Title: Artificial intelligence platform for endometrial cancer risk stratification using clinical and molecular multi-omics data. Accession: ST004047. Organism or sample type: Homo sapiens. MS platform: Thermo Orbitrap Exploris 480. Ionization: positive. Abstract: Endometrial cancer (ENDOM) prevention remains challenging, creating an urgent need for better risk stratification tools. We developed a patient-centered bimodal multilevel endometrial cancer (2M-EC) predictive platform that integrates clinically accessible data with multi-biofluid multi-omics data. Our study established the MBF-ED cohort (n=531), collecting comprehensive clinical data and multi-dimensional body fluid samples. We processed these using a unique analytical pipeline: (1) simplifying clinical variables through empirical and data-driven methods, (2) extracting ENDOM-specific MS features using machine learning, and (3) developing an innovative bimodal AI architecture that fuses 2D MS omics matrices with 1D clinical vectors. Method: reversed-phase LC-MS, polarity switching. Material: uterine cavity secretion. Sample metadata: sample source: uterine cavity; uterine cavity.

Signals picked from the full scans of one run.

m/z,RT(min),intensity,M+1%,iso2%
590.702,4.89,9.4e5,66,-
1054.558,4.89,7.0e5,194,-
206.081,4.89,6.4e5,-,-
938.488,4.89,5.9e5,-,-
780.753,4.89,5.1e5,122,-
218.212,4.90,5.6e6,13,-
611.054,4.90,4.5e6,86,-
677.327,4.90,2.1e6,61,-
80.050,4.90,1.9e6,-,-
857.470,4.90,1.2e6,-,-
907.563,4.90,9.0e5,90,-
779.792,4.90,8.5e5,-,-
950.248,4.90,7.5e5,-,-
598.030,4.90,7.4e5,104,-
462.799,4.90,7.1e5,-,-
605.713,4.90,6.7e5,-,-
800.423,4.90,6.4e5,-,-
625.729,4.91,3.2e6,87,-
492.796,4.91,2.8e6,40,-
857.269,4.91,1.1e6,-,-
160.046,4.91,9.8e5,-,-
714.642,4.91,9.8e5,-,-
929.576,4.91,6.7e5,69,-
474.056,4.91,6.4e5,-,-
612.705,4.91,6.2e5,109,-
620.054,4.91,5.9e5,82,-
473.805,4.91,5.6e5,-,-
640.405,4.93,2.9e6,99,-
862.899,4.93,2.5e6,89,-
779.518,4.93,1.3e6,-,-
484.812,4.93,6.9e5,-,-
936.571,4.93,6.9e5,-,-
873.889,4.93,6.4e5,90,-
176.071,4.93,5.1e5,-,-
659.671,4.93,5.0e5,-,-
655.080,4.94,1.9e6,108,-
1030.328,4.94,1.3e6,-,-
1095.137,4.94,1.2e6,-,-
1095.338,4.94,1.2e6,-,-
936.660,4.94,1.1e6,-,-
1030.427,4.94,9.0e5,-,-
912.782,4.94,8.8e5,60,-
936.752,4.94,7.9e5,-,-
937.026,4.94,6.6e5,-,-
1095.737,4.94,6.5e5,-,-
1095.538,4.94,6.5e5,-,-
659.748,4.94,5.6e5,-,-
1094.936,4.94,5.5e5,-,-
1030.727,4.94,5.2e5,-,-
669.755,4.95,1.4e6,104,-
912.948,4.95,1.3e6,-,-
1030.226,4.95,1.2e6,-,-
857.669,4.95,9.9e5,-,-
608.203,4.95,8.5e5,36,-
1144.474,4.95,7.9e5,109,-
506.825,4.95,7.3e5,-,-
440.242,4.95,6.5e5,-,-
936.934,4.95,6.3e5,-,-
496.069,4.95,6.2e5,-,-
1030.126,4.95,5.8e5,150,-
671.408,4.95,5.3e5,-,-
841.115,4.96,2.5e6,113,-
608.304,4.96,1.8e6,61,-
684.431,4.96,1.1e6,-,-
152.071,4.96,1.1e6,-,-
1071.835,4.96,8.8e5,-,-
631.088,4.96,6.8e5,80,-
857.870,4.96,6.3e5,-,-
779.883,4.96,6.0e5,-,-
507.076,4.96,5.5e5,-,-
517.832,4.96,5.1e5,-,-
184.097,4.96,5.0e5,-,-
174.185,4.97,1.0e6,-,-
631.339,4.97,1.0e6,-,-
779.700,4.97,9.5e5,-,-
1144.919,4.97,9.0e5,-,-
518.083,4.97,8.9e5,-,-
699.106,4.97,7.5e5,-,-
779.391,4.97,7.2e5,-,-
529.089,4.97,6.2e5,-,-
539.845,4.97,6.2e5,61,-
1030.026,4.97,5.0e5,-,-
1071.461,4.98,6.8e5,-,-
551.102,4.98,6.6e5,-,-
528.838,4.98,5.7e5,-,-
550.851,4.98,5.5e5,47,-
308.183,4.98,5.2e5,-,-
713.781,4.98,5.1e5,93,-
88.112,4.99,5.7e6,-,-
936.844,4.99,9.0e5,-,-
540.096,4.99,6.8e5,-,-
659.825,4.99,6.5e5,-,-
341.111,4.99,5.7e5,-,-
301.118,5.00,2.7e6,21,-
550.791,5.00,1.4e6,71,-
212.092,5.01,2.5e6,12,-
329.193,5.01,8.2e5,-,-
303.174,5.01,7.7e5,-,-
936.478,5.01,5.5e5,-,-
255.157,5.02,2.1e6,-,-
601.266,5.02,1.4e6,32,-
347.160,5.02,9.9e5,-,-
315.134,5.02,6.6e5,-,-
584.317,5.02,6.2e5,-,-
864.458,5.02,5.6e5,-,-
81.070,5.04,1.9e6,-,-
200.059,5.04,9.0e5,-,-
564.266,5.05,5.9e5,-,-
285.168,5.06,3.0e6,12,-
779.430,5.06,8.5e5,-,-
857.370,5.07,1.3e6,-,-
158.049,5.07,1.2e6,-,-
329.157,5.07,5.5e5,-,-
279.084,5.08,8.0e6,12,-
179.070,5.08,2.2e6,-,-
301.066,5.08,1.9e6,-,-
193.086,5.08,1.8e6,-,-
152.071,5.08,1.2e6,-,-
983.517,5.08,9.6e5,131,-
563.764,5.08,9.4e5,-,-
174.021,5.08,8.7e5,-,-
221.081,5.08,8.5e5,-,-
253.109,5.08,7.9e5,-,-
738.391,5.08,6.4e5,-,-
752.396,5.08,5.6e5,-,-
453.271,5.08,5.5e5,-,-
1063.571,5.08,5.3e5,93,-
254.108,5.08,5.0e5,-,-
274.202,5.09,9.1e5,-,-
738.140,5.09,9.1e5,56,-
777.330,5.09,8.5e5,82,-
709.550,5.09,7.3e5,47,-
851.459,5.09,7.2e5,-,-
854.061,5.09,6.3e5,-,-
886.962,5.09,6.1e5,70,-
1002.527,5.09,5.8e5,128,-
709.381,5.09,5.4e5,92,-
1067.825,5.09,5.3e5,-,-
824.851,5.09,5.3e5,-,-
711.720,5.09,5.0e5,125,-
490.277,5.10,1.5e6,69,-
854.261,5.10,7.5e5,-,-
851.258,5.10,7.4e5,-,-
851.659,5.10,6.6e5,-,-
391.150,5.10,6.4e5,-,-
202.180,5.10,6.1e5,-,-
185.115,5.11,5.4e6,8,-
74.060,5.11,5.3e6,-,-
917.125,5.11,1.2e6,130,-
688.096,5.11,1.1e6,56,-
688.347,5.11,1.0e6,-,-
89.060,5.11,9.6e5,-,-
311.270,5.11,8.7e5,-,-
851.056,5.11,6.1e5,39,-
850.851,5.11,5.7e5,-,-
906.008,5.11,5.0e5,-,-
243.088,5.12,1.2e6,-,-
163.133,5.12,1.1e6,-,-
107.070,5.12,7.6e5,-,-
854.462,5.12,6.3e5,-,-
853.861,5.12,5.8e5,-,-
827.854,5.14,5.3e5,-,-
79.018,5.15,2.9e6,-,-
520.248,5.15,2.4e6,63,-
309.227,5.15,2.1e6,15,-
204.105,5.15,1.8e6,-,-
331.209,5.16,4.7e6,17,-
302.103,5.16,1.2e6,-,-
341.111,5.16,9.0e5,-,-
373.306,5.16,7.8e5,-,-
321.131,5.17,3.6e6,21,-
736.402,5.17,5.8e5,-,-
135.080,5.17,5.3e5,-,-
996.407,5.18,5.1e5,-,-
361.139,5.19,8.1e6,18,-
383.121,5.19,1.4e6,18,-
779.429,5.19,8.6e5,61,-
232.986,5.20,3.0e6,10,-
255.157,5.20,8.2e5,-,-
474.224,5.20,5.2e5,-,-
649.671,5.21,1.4e6,99,-
974.003,5.21,1.3e6,112,-
146.060,5.21,8.3e5,-,-
310.201,5.21,6.9e5,-,-
329.280,5.22,2.1e6,18,-
933.101,5.22,7.0e5,-,-
936.304,5.22,6.5e5,-,-
367.140,5.22,5.9e5,-,-
935.904,5.22,5.2e5,-,-
933.302,5.24,1.1e6,-,-
933.503,5.24,9.6e5,-,-
606.851,5.24,7.2e5,87,-
285.168,5.24,6.5e5,-,-
933.703,5.24,6.2e5,-,-
936.704,5.24,5.1e5,-,-
286.202,5.25,1.7e6,14,-
936.104,5.25,8.6e5,-,-
714.559,5.25,6.6e5,76,-
780.255,5.25,6.5e5,76,-
1166.374,5.25,5.4e5,-,-
283.238,5.26,3.5e6,15,-
192.102,5.26,2.5e6,-,-
305.220,5.26,1.0e6,-,-
936.506,5.26,6.7e5,-,-
779.337,5.26,6.3e5,-,-
1071.710,5.26,5.8e5,-,-
780.754,5.27,5.5e5,-,-
952.743,5.28,8.4e5,-,-
1071.835,5.28,5.9e5,-,-
659.748,5.28,5.6e5,-,-
1071.586,5.29,8.4e5,-,-
1141.354,5.29,7.6e5,-,-
299.147,5.29,7.2e5,-,-
1071.460,5.29,6.8e5,-,-
955.919,5.29,6.4e5,-,-
259.154,5.29,6.0e5,-,-
857.870,5.29,5.9e5,-,-
356.291,5.30,7.9e5,-,-
803.888,5.30,6.4e5,83,-
250.017,5.30,5.6e5,-,-
698.786,5.31,3.8e6,83,-
709.777,5.31,2.1e6,91,-
720.768,5.31,1.1e6,88,-
302.103,5.31,8.1e5,-,-
731.759,5.31,6.0e5,48,-
958.723,5.31,5.7e5,-,-
956.319,5.32,7.0e5,-,-
919.441,5.32,7.0e5,117,-
956.119,5.32,5.2e5,-,-
74.060,5.34,5.9e6,-,-
439.673,5.34,7.9e5,43,-
750.129,5.34,5.9e5,-,-
721.867,5.35,1.2e6,84,-
301.118,5.36,5.6e6,19,-
212.165,5.36,2.6e6,13,-
154.120,5.36,7.1e5,-,-
267.147,5.36,6.0e5,-,-
861.429,5.36,5.7e5,123,-
255.113,5.36,5.5e5,-,-
323.100,5.36,5.5e5,-,-
166.159,5.36,5.1e5,-,-
953.076,5.36,5.0e5,-,-
251.173,5.37,9.8e6,14,-
229.191,5.37,3.7e6,14,-
215.128,5.37,1.5e6,-,-
220.028,5.37,1.0e6,-,-
184.170,5.37,7.0e5,-,-
255.121,5.37,6.4e5,-,-
287.245,5.37,6.0e5,-,-
793.974,5.37,5.3e5,-,-
233.079,5.38,2.1e6,-,-
149.060,5.38,1.5e6,-,-
167.008,5.38,1.1e6,-,-
877.958,5.38,7.2e5,82,-
333.144,5.39,2.3e6,21,-
872.729,5.39,1.8e6,80,-
434.195,5.39,1.8e6,25,-
872.981,5.39,1.6e6,-,-
144.138,5.39,1.1e6,-,-
150.091,5.39,7.3e5,-,-
456.178,5.39,6.8e5,-,-
872.480,5.40,9.1e5,77,-
770.920,5.40,6.5e5,72,-
317.189,5.41,5.5e6,17,-
193.131,5.41,1.2e6,-,-
339.171,5.41,1.1e6,-,-
89.071,5.41,1.0e6,-,-
557.292,5.42,8.4e5,56,-
377.134,5.42,7.3e5,-,-
283.108,5.43,1.6e6,15,-
88.112,5.45,8.3e6,-,-
310.201,5.45,2.3e6,16,-
345.156,5.45,1.1e6,-,-
664.364,5.45,7.1e5,64,-
364.257,5.45,5.5e5,-,-
238.090,5.46,2.4e6,-,-
355.126,5.46,1.6e6,20,-
766.094,5.46,8.0e5,125,-
721.048,5.47,1.9e6,156,-
1081.070,5.47,6.8e5,126,-
209.100,5.47,5.7e5,-,-
728.373,5.47,5.1e5,129,-
88.112,5.49,8.6e6,-,-
672.377,5.49,1.5e6,106,-
320.295,5.50,1.5e6,28,-
347.160,5.51,1.2e6,-,-
242.175,5.52,5.3e5,-,-
116.107,5.53,1.0e7,-,-
418.143,5.53,2.0e6,29,-
195.138,5.53,5.2e5,-,-
282.168,5.53,5.1e5,-,-
203.082,5.54,5.4e5,-,-
377.134,5.56,1.0e6,-,-
333.144,5.57,7.7e6,17,-
98.975,5.57,3.0e6,-,-
367.269,5.57,9.2e5,-,-
230.085,5.57,6.4e5,-,-
389.251,5.58,1.6e6,21,-
312.217,5.59,1.6e6,15,-
391.150,5.59,6.2e5,-,-
484.211,5.61,8.2e6,24,-
266.173,5.61,1.1e6,-,-
337.246,5.61,8.2e5,-,-
528.175,5.61,6.8e5,-,-
315.264,5.61,5.7e5,-,-
88.112,5.62,9.6e6,-,-
506.193,5.62,3.0e6,27,-
198.149,5.62,1.4e6,-,-
238.141,5.62,1.3e6,-,-
347.160,5.62,1.2e6,-,-
361.201,5.63,1.9e6,19,-
418.143,5.63,1.9e6,-,-
188.201,5.64,1.1e6,-,-
163.039,5.65,2.1e6,-,-
857.967,5.67,6.5e5,-,-
315.134,5.68,3.1e6,21,-
249.158,5.68,6.9e5,-,-
327.264,5.68,5.5e5,-,-
858.216,5.70,5.1e5,-,-
333.144,5.71,3.2e6,22,-
363.216,5.71,1.9e6,-,-
297.254,5.72,6.7e6,24,-
319.235,5.72,2.0e6,-,-
250.178,5.72,1.4e6,-,-
310.210,5.72,1.3e6,-,-
227.212,5.72,1.1e6,-,-
355.307,5.72,8.7e5,-,-
505.269,5.72,5.9e5,-,-
666.984,5.72,5.8e5,111,-
760.161,5.72,5.1e5,-,-
74.060,5.73,7.7e6,-,-
831.641,5.73,1.4e6,-,-
831.842,5.73,9.4e5,-,-
233.105,5.73,8.0e5,-,-
332.243,5.74,2.6e6,-,-
228.150,5.74,1.6e6,-,-
1038.800,5.74,1.6e6,116,-
930.012,5.74,1.4e6,103,-
210.185,5.74,1.2e6,-,-
275.210,5.74,1.1e6,-,-
1039.552,5.74,1.1e6,-,-
911.499,5.74,7.2e5,-,-
265.189,5.74,6.6e5,-,-
349.246,5.74,6.0e5,-,-
268.225,5.74,5.8e5,-,-
353.187,5.75,7.5e6,21,-
375.169,5.75,2.1e6,19,-
1039.051,5.75,2.1e6,-,-
314.179,5.75,1.8e6,-,-
211.094,5.75,8.6e5,-,-
268.173,5.75,8.5e5,-,-
911.750,5.75,7.0e5,-,-
1038.547,5.75,6.5e5,-,-
1044.544,5.75,5.9e5,-,-
1047.043,5.76,1.6e6,72,-
838.037,5.76,1.5e6,-,-
837.836,5.76,1.4e6,-,-
1046.792,5.76,1.2e6,115,-
831.241,5.76,1.1e6,-,-
837.637,5.76,1.0e6,-,-
838.237,5.76,7.7e5,-,-
286.184,5.76,7.4e5,-,-
303.120,5.76,7.3e5,-,-
838.439,5.76,6.5e5,-,-
832.044,5.76,6.1e5,-,-
184.076,5.76,6.0e5,-,-
822.697,5.76,5.8e5,-,-
831.441,5.78,1.4e6,-,-
1046.542,5.78,7.6e5,-,-
952.408,5.79,7.9e5,-,-
729.400,5.79,7.3e5,-,-
729.800,5.79,6.5e5,-,-
343.259,5.79,5.6e5,-,-
690.393,5.80,8.6e5,-,-
202.217,5.81,2.4e6,-,-
647.271,5.81,6.1e5,-,-
952.856,5.81,5.4e5,-,-
186.222,5.82,1.5e6,-,-
255.113,5.83,7.1e5,-,-
358.228,5.84,7.1e5,-,-
172.206,5.85,1.1e6,-,-
268.189,5.89,3.2e6,15,-
250.178,5.89,1.6e6,-,-
193.159,5.89,5.0e5,-,-
296.183,5.90,2.7e6,-,-
228.196,5.90,2.4e6,18,-
256.191,5.90,2.0e6,-,-
861.135,5.91,5.8e5,-,-
271.238,5.92,8.4e5,-,-
347.160,5.92,6.2e5,-,-
947.510,5.93,6.0e5,-,-
285.217,5.93,5.5e5,-,-
422.128,5.94,2.0e6,53,-
861.636,5.94,5.7e5,-,-
117.110,5.96,1.1e6,-,-
138.089,5.96,9.4e5,-,-
372.243,5.96,7.5e5,-,-
299.183,5.96,5.6e5,-,-
87.044,5.98,1.5e6,-,-
93.037,5.98,8.2e5,-,-
